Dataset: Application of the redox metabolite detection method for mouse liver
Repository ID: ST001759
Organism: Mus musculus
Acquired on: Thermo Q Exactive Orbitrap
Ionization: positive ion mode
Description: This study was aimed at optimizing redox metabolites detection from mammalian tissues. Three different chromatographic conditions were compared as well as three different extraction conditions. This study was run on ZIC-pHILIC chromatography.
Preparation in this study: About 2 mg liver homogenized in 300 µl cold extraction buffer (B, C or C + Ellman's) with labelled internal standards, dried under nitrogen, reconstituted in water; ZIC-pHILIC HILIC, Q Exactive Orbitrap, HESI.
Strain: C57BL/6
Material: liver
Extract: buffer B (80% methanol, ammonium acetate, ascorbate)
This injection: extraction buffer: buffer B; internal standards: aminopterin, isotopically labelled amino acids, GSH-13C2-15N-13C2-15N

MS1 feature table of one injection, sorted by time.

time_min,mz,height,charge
14.42,685.202,1.9e4,-
14.42,239.102,1.8e4,-
14.44,168.138,2.8e4,-
14.44,400.305,2.2e4,-
14.44,116.107,2.1e4,-
14.44,116.002,1.9e4,-
14.47,881.661,4.5e4,-
14.47,415.042,2.7e4,-
14.47,123.080,2.5e4,-
14.47,145.170,2.3e4,-
14.47,223.064,2.2e4,-
14.47,188.129,2.1e4,-
14.47,126.091,2.0e4,-
14.47,202.934,1.9e4,-
14.47,222.112,1.9e4,-
14.47,189.149,1.7e4,-
14.49,933.284,5.2e4,-
14.49,933.463,4.5e4,-
14.49,238.898,2.5e4,-
14.52,130.933,3.7e4,-
14.52,933.167,3.5e4,-
14.52,178.131,2.5e4,-
14.54,138.074,4.4e4,-
14.54,416.373,3.4e4,-
14.54,570.457,2.9e4,-
14.57,180.159,3.0e4,-
14.57,114.055,2.4e4,-
14.57,304.937,2.4e4,-
14.57,217.107,2.3e4,-
14.57,311.945,2.1e4,-
14.59,933.108,3.7e4,-
14.59,160.181,2.8e4,-
14.64,159.138,2.5e4,-
14.64,195.974,2.5e4,-
14.64,115.075,2.3e4,-
14.64,239.128,2.0e4,-
14.64,111.117,2.0e4,-
14.67,98.984,4.4e4,-
14.67,221.138,2.2e4,-
14.69,408.272,2.4e4,-
14.72,162.929,1.1e5,-
14.72,100.039,2.5e4,-
14.72,239.932,2.4e4,-
14.72,157.086,2.2e4,-
14.72,449.367,2.1e4,-
14.72,171.959,2.1e4,-
14.74,186.912,3.1e4,-
14.74,464.144,2.5e4,-
14.74,112.112,2.4e4,-
14.74,305.268,2.1e4,-
14.74,261.946,2.0e4,-
14.74,116.002,1.8e4,-
14.74,124.076,1.8e4,-
14.77,234.149,2.5e4,-
14.77,136.076,2.3e4,-
14.79,214.180,3.2e4,-
14.79,211.952,2.7e4,-
14.79,185.154,2.7e4,-
14.79,759.221,2.1e4,-
14.79,314.147,1.9e4,-
14.82,139.018,1.5e5,-
14.82,570.456,2.8e4,-
14.82,237.169,2.7e4,-
14.82,460.269,2.6e4,-
14.82,422.865,2.5e4,-
14.82,148.025,2.5e4,-
14.82,437.345,2.5e4,-
14.82,685.202,2.0e4,-
14.82,317.149,1.9e4,-
14.82,159.065,1.9e4,-
14.82,417.040,1.8e4,-
14.84,176.122,6.8e4,-
14.84,139.075,2.8e4,-
14.84,111.055,2.2e4,-
14.84,117.139,2.1e4,-
14.84,300.201,1.9e4,-
14.84,174.112,1.8e4,-
14.87,74.098,8.4e4,-
14.87,184.124,7.8e4,-
14.87,312.167,2.4e4,-
14.87,612.181,2.3e4,-
14.87,327.253,2.3e4,-
14.87,512.415,2.1e4,-
14.87,266.914,1.8e4,-
14.89,252.159,3.1e4,-
14.89,127.087,2.9e4,-
14.89,424.363,2.8e4,-
14.89,212.164,2.5e4,-
14.89,89.107,2.3e4,-
14.89,143.154,2.0e4,-
14.92,488.300,3.4e4,-
14.92,435.300,3.3e4,-
14.92,170.118,2.8e4,-
14.92,203.223,2.7e4,-
14.92,159.149,2.6e4,-
14.92,156.102,2.3e4,-
14.92,194.154,2.0e4,-
14.92,165.091,1.7e4,-
14.94,758.220,2.7e4,-
14.94,151.075,1.8e4,-
14.97,244.191,3.2e4,-
14.97,173.154,2.3e4,-
14.97,90.055,2.0e4,-
14.99,170.925,2.8e4,-
14.99,256.983,2.4e4,-
14.99,188.129,2.2e4,-
14.99,177.112,2.1e4,-
15.02,327.116,3.8e4,-
15.02,448.290,3.2e4,-
15.02,230.096,3.2e4,-
15.02,157.029,2.1e4,-
15.02,166.098,2.0e4,-
15.05,132.077,1.2e5,-
15.05,309.129,1.2e5,-
15.05,130.050,1.1e5,-
15.05,147.076,1.1e5,-
15.05,156.077,1.1e5,-
15.05,258.110,8.6e4,-
15.05,266.123,6.7e4,-
15.05,348.070,5.5e4,-
15.05,163.079,3.0e4,-
15.05,127.112,2.7e4,-
15.05,197.154,2.6e4,-
15.05,468.389,2.6e4,-
15.05,449.366,2.5e4,-
15.05,152.071,2.1e4,-
15.05,378.900,2.0e4,-
15.05,99.055,1.7e4,-
15.07,208.118,1.4e5,-
15.07,221.111,5.9e4,-
15.07,288.074,4.7e4,-
15.07,148.061,2.0e4,-
15.10,234.134,1.7e4,-
15.12,126.022,4.9e4,-
15.12,173.092,4.0e4,-
15.12,380.095,3.9e4,-
15.12,472.339,3.3e4,-
15.12,270.064,3.2e4,-
15.12,405.299,2.1e4,-
15.15,187.133,1.9e4,-
15.15,277.179,1.8e4,-
15.17,159.065,1.9e4,-
15.20,197.008,3.4e4,-
15.20,215.103,2.5e4,-
15.20,250.891,2.1e4,-
15.20,155.081,1.7e4,-
15.22,157.122,2.2e4,-
15.22,512.415,2.1e4,-
15.22,408.272,2.1e4,-
15.25,251.046,2.6e4,-
15.27,96.044,2.6e4,-
15.27,280.162,2.3e4,-
15.27,239.128,2.1e4,-
15.27,79.021,2.0e4,-
15.27,452.880,1.9e4,-
15.30,139.018,1.5e5,-
15.30,232.154,5.0e4,-
15.30,343.143,4.9e4,-
15.30,75.094,2.6e4,-
15.30,445.119,2.4e4,-
15.30,305.268,2.3e4,-
15.30,239.102,2.0e4,-
15.30,314.146,1.9e4,-
15.30,157.086,1.9e4,-
15.32,189.135,5.4e4,-
15.32,90.055,2.7e4,-
15.32,87.044,2.6e4,-
15.32,100.039,2.3e4,-
15.32,140.082,2.1e4,-
15.32,191.111,1.7e4,-
15.37,139.018,1.5e5,-
15.37,230.140,2.9e4,-
15.37,222.113,2.5e4,-
15.37,380.337,1.7e4,-
15.40,116.002,2.7e4,-
15.40,137.096,1.9e4,-
15.42,144.102,6.9e4,-
15.42,323.144,6.2e4,-
15.42,415.211,2.9e4,-
15.42,166.086,2.6e4,-
15.42,140.107,2.0e4,-
15.45,180.044,3.8e4,-
15.45,415.042,2.7e4,-
15.45,121.076,2.6e4,-
15.47,75.094,2.7e4,-
15.47,226.097,2.4e4,-
15.47,127.087,2.3e4,-
15.47,332.005,2.2e4,-
15.47,317.149,2.1e4,-
15.47,251.070,2.0e4,-
15.50,170.118,3.0e4,-
15.50,394.352,2.7e4,-
15.50,117.139,2.5e4,-
15.50,378.874,2.4e4,-
15.50,327.253,2.4e4,-
15.50,312.167,2.3e4,-
15.50,114.055,2.2e4,-
15.50,413.884,2.1e4,-
15.52,758.220,2.8e4,-
15.52,460.269,2.3e4,-
